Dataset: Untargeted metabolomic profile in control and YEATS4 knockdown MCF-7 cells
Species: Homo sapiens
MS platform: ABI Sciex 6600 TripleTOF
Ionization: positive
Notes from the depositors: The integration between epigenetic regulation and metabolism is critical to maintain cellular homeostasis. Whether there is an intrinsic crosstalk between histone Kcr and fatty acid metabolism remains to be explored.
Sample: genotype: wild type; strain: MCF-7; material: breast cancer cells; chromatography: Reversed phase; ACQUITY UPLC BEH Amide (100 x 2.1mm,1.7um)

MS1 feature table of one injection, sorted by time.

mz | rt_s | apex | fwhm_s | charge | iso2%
92.027 | 158 | 1.6e3 | 6 | - | -
626.441 | 158 | 5.0e3 | 6 | 1 | -
376.277 | 158 | 3.1e3 | 6 | - | -
196.188 | 158 | 2.0e3 | 4 | - | -
175.008 | 159 | 1.2e4 | 4 | - | -
181.015 | 159 | 9.0e3 | 4 | - | -
86.074 | 159 | 5.8e3 | 4 | - | -
113.726 | 159 | 2.7e3 | 4 | - | -
317.060 | 159 | 1.8e3 | 3 | - | -
227.133 | 160 | 1.5e4 | 4 | - | -
370.309 | 160 | 9.4e3 | 3 | - | -
723.571 | 160 | 7.5e3 | 4 | 1 | -
342.278 | 160 | 6.7e3 | 4 | - | -
705.614 | 160 | 5.3e3 | 5 | - | -
536.187 | 160 | 4.1e3 | 17 | - | -
489.340 | 160 | 4.0e3 | 4 | - | -
392.307 | 160 | 3.5e3 | 4 | - | -
555.413 | 160 | 3.1e3 | 4 | - | -
783.544 | 160 | 2.8e3 | 2 | - | -
453.341 | 160 | 2.4e3 | 6 | - | -
560.342 | 160 | 2.2e3 | 7 | - | -
755.569 | 160 | 1.6e3 | 2 | - | -
725.586 | 160 | 6.3e3 | 3 | 1 | -
660.088 | 160 | 5.7e3 | 9 | - | -
422.357 | 160 | 5.1e3 | 2 | - | -
521.364 | 160 | 4.9e3 | 4 | - | -
709.102 | 160 | 3.3e3 | 9 | - | -
381.176 | 160 | 2.4e3 | 4 | - | -
358.311 | 160 | 2.2e3 | 2 | - | -
453.334 | 160 | 1.8e3 | 9 | - | -
206.097 | 160 | 1.6e3 | 4 | - | -
598.411 | 161 | 1.1e4 | 4 | 1 | -
600.430 | 161 | 3.5e3 | 6 | - | -
690.590 | 161 | 2.8e3 | 4 | - | -
438.318 | 161 | 2.8e3 | 4 | - | -
503.072 | 161 | 2.5e3 | 10 | - | -
601.431 | 161 | 2.3e3 | 3 | - | -
342.039 | 161 | 1.6e3 | 4 | - | -
678.537 | 161 | 1.6e3 | 12 | - | -
1194.143 | 161 | 1.6e3 | 4 | - | -
376.273 | 162 | 5.1e3 | 4 | - | -
697.554 | 162 | 4.7e3 | 3 | 1 | -
265.113 | 162 | 3.7e3 | 9 | - | -
263.106 | 162 | 3.1e3 | 6 | - | -
102.936 | 162 | 2.0e3 | 12 | - | -
534.320 | 162 | 2.0e3 | 4 | - | -
721.616 | 162 | 1.7e3 | 6 | - | -
731.565 | 162 | 1.6e3 | 3 | - | -
247.102 | 162 | 1.6e3 | 3 | - | -
675.572 | 162 | 1.6e4 | 3 | 1 | -
542.214 | 162 | 7.8e3 | 4 | - | -
518.345 | 162 | 4.4e3 | 5 | - | -
572.392 | 162 | 3.8e3 | 4 | - | -
242.067 | 162 | 3.7e3 | 4 | - | -
311.128 | 162 | 3.1e3 | 7 | - | -
646.194 | 162 | 2.5e3 | 6 | - | -
674.557 | 162 | 2.2e3 | 3 | - | -
612.211 | 162 | 2.0e3 | 7 | - | -
564.429 | 162 | 2.0e3 | 5 | - | -
265.118 | 162 | 2.0e3 | 6 | - | -
477.197 | 162 | 2.0e3 | 8 | - | -
178.078 | 162 | 1.6e3 | 4 | - | -
759.259 | 162 | 1.6e3 | 7 | - | -
317.201 | 163 | 1.5e4 | 3 | - | -
267.118 | 163 | 1.4e4 | 5 | - | -
192.109 | 163 | 1.0e4 | 3 | - | -
312.123 | 163 | 8.1e3 | 6 | 1 | -
647.190 | 163 | 6.7e3 | 6 | 1 | -
266.098 | 163 | 6.0e3 | 16 | - | -
112.053 | 163 | 5.2e3 | 3 | - | -
552.422 | 163 | 5.0e3 | 6 | 1 | -
478.352 | 163 | 4.6e3 | 2 | - | -
332.217 | 163 | 2.4e3 | 8 | - | -
135.659 | 163 | 2.3e3 | 2 | - | -
634.504 | 163 | 2.0e3 | 4 | - | -
632.499 | 163 | 1.6e3 | 2 | - | -
294.113 | 163 | 1.4e4 | 7 | - | -
344.291 | 163 | 9.7e3 | 3 | - | -
371.096 | 163 | 9.4e3 | 6 | - | -
568.363 | 163 | 7.6e3 | 3 | - | -
538.404 | 163 | 6.9e3 | 4 | - | -
371.330 | 163 | 4.2e3 | 11 | - | -
293.116 | 163 | 3.8e3 | 9 | - | -
310.211 | 163 | 3.7e3 | 10 | - | -
610.206 | 163 | 3.0e3 | 4 | - | -
258.116 | 163 | 2.9e3 | 3 | - | -
654.479 | 163 | 2.8e3 | 2 | - | -
464.332 | 163 | 2.3e3 | 4 | - | -
528.334 | 163 | 2.0e3 | 4 | - | -
449.074 | 163 | 1.6e3 | 3 | - | -
661.555 | 163 | 1.6e3 | 4 | - | -
388.240 | 164 | 7.6e3 | 4 | 1 | -
548.392 | 164 | 7.6e3 | 4 | - | -
539.418 | 164 | 4.8e3 | 2 | - | -
606.474 | 164 | 4.7e3 | 4 | 1 | -
468.085 | 164 | 4.3e3 | 4 | - | -
150.058 | 164 | 4.1e3 | 7 | - | -
704.550 | 164 | 3.0e3 | 10 | - | -
647.537 | 164 | 2.8e3 | 2 | - | -
450.072 | 164 | 2.6e3 | 7 | - | -
